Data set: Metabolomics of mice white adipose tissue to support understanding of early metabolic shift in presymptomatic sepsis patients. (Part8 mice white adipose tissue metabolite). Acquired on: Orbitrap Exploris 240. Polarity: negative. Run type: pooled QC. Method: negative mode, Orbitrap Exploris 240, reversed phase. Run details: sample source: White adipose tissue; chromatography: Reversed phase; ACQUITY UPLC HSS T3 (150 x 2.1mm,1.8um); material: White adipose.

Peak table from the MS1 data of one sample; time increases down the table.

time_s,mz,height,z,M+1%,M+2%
49,496.790,4.5e4,-,-,-
50,221.842,8.7e4,-,-,-
52,348.859,1.4e5,-,-,-
52,207.837,1.3e5,-,-,-
52,465.787,1.3e5,-,-,-
52,205.840,1.1e5,-,-,-
52,187.874,8.5e4,-,-,-
52,161.850,6.5e4,-,-,-
52,163.847,6.3e4,-,-,-
52,274.859,5.9e4,-,-,-
52,189.870,4.8e4,-,-,-
52,209.834,4.6e4,-,-,-
52,252.916,4.0e4,-,-,-
52,143.884,3.9e4,-,-,-
52,161.926,3.8e4,-,-,-
52,352.853,3.4e4,-,-,-
52,512.794,3.3e4,-,-,-
52,123.878,3.0e4,-,-,-
52,145.941,6.3e4,-,-,-
52,129.867,4.9e4,-,-,-
54,511.793,1.2e5,-,-,-
54,656.715,9.5e4,-,-,-
54,285.909,4.9e4,-,-,-
55,193.877,9.1e4,-,-,-
55,215.926,6.2e4,-,-,-
55,498.785,5.7e4,-,-,-
55,339.838,5.3e4,-,-,-
55,199.887,4.6e4,-,-,-
55,195.874,3.5e4,-,-,-
55,204.897,3.2e4,-,-,-
56,248.887,8.5e4,-,-,-
56,246.965,4.8e4,-,-,-
56,141.868,4.4e4,-,-,-
56,404.846,3.3e4,-,-,-
56,334.838,1.8e5,-,-,-
56,187.861,1.4e5,-,-,-
56,257.914,9.9e4,-,-,-
56,210.884,9.5e4,-,-,-
56,183.848,9.0e4,-,-,-
56,189.858,8.5e4,-,-,-
